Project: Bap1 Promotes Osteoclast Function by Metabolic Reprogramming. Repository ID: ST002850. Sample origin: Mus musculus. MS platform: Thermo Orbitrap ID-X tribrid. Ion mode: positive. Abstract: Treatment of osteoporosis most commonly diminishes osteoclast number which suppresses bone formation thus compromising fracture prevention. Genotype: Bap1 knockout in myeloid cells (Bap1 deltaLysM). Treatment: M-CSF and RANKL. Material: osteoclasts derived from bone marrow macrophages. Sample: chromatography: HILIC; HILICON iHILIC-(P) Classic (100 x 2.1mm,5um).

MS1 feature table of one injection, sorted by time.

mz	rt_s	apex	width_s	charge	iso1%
364.137	276	2.4e4	9	-	-
439.219	276	2.3e4	18	-	-
100.112	276	1.7e4	13	-	-
500.297	276	1.3e4	7	-	-
406.244	276	1.2e4	23	-	-
272.150	276	1.1e4	16	-	-
208.127	276	8.4e3	13	-	-
235.913	278	2.9e4	36	-	-
742.906	278	2.9e4	11	2	76
270.120	278	2.8e4	13	-	-
86.060	278	2.3e4	27	-	-
438.270	278	1.9e4	9	-	-
387.235	278	1.9e4	11	-	-
230.102	278	1.8e4	7	-	-
460.288	278	1.5e4	9	-	-
151.097	278	1.5e4	47	-	-
376.117	278	1.5e4	20	-	-
361.172	278	1.4e4	11	-	-
119.083	278	1.3e4	7	-	-
378.212	278	1.3e4	13	-	-
362.218	278	9.3e3	11	-	-
266.234	279	1.0e5	14	1	18
138.055	279	8.0e4	13	-	-
221.113	279	7.5e4	11	-	-
323.064	279	5.5e4	9	-	-
200.237	279	5.4e4	14	-	-
186.076	279	5.4e4	13	-	-
126.055	279	3.8e4	23	-	-
101.071	279	3.6e4	86	-	-
96.044	279	3.2e4	7	-	-
415.211	279	3.2e4	16	-	-
243.095	279	2.2e4	9	-	-
207.076	279	1.8e4	9	-	-
345.046	279	1.5e4	7	-	-
480.280	279	1.5e4	13	-	-
157.170	279	1.4e4	39	-	-
179.107	279	1.2e4	34	-	-
413.203	279	1.2e4	11	-	-
320.207	279	1.2e4	34	-	-
380.228	279	1.1e4	13	-	-
240.109	281	3.8e4	9	-	-
381.084	281	2.7e4	7	-	-
438.127	281	2.5e4	7	-	-
290.135	281	2.4e4	24	-	-
187.108	281	2.2e4	11	-	-
241.204	281	2.1e4	22	-	-
498.281	281	1.7e4	11	-	-
436.254	281	1.7e4	23	-	-
166.134	281	1.1e4	13	-	-
213.095	281	8.4e3	27	-	-
116.074	283	6.7e4	14	-	-
70.066	283	6.3e4	7	-	-
219.019	283	6.2e4	11	-	-
116.076	283	2.3e4	11	-	-
350.101	283	2.1e4	16	-	-
116.079	283	2.0e4	9	-	-
575.322	283	1.8e4	9	-	-
116.078	283	1.7e4	9	-	-
125.082	283	1.0e4	36	-	-
113.107	283	6.9e3	13	-	-
238.165	285	6.1e4	12	-	-
117.068	285	6.0e4	11	-	-
221.017	285	3.6e4	12	-	-
200.139	285	3.5e4	12	-	-
422.239	285	2.9e4	14	-	-
346.055	285	2.8e4	9	-	-
173.128	285	2.2e4	10	-	-
386.158	285	1.4e4	11	-	-
786.164	287	1.6e5	9	1	34
68.049	287	1.7e4	9	-	-
248.032	287	1.6e4	23	-	-
131.082	287	1.1e4	25	-	-
778.516	287	1.1e4	9	-	-
343.161	288	1.5e5	12	1	17
427.192	288	3.6e4	17	-	-
203.139	290	1.4e5	19	-	-
101.017	290	7.9e4	10	-	-
178.071	290	7.1e4	14	-	-
100.076	290	6.9e4	19	-	-
274.082	290	5.6e4	15	-	-
306.081	290	3.8e4	10	-	-
652.267	290	3.2e4	7	-	-
642.204	292	7.2e4	17	1	29
406.157	292	5.7e4	7	-	-
487.177	292	5.0e4	8	-	-
135.030	292	4.0e4	10	-	-
320.164	292	3.6e4	8	-	-
483.139	292	3.0e4	13	-	-
152.060	292	3.0e4	17	-	-
111.092	292	1.9e4	28	-	-
101.060	292	1.4e4	44	-	-
310.102	293	1.3e5	8	-	-
593.205	293	1.3e5	10	1	29
153.041	293	1.0e5	10	-	-
569.293	293	8.6e4	8	-	-
153.054	293	5.5e4	10	-	-
285.096	293	4.7e4	10	-	-
567.190	293	4.5e4	7	-	-
156.102	293	4.0e4	13	-	-
206.102	293	3.8e4	8	-	-
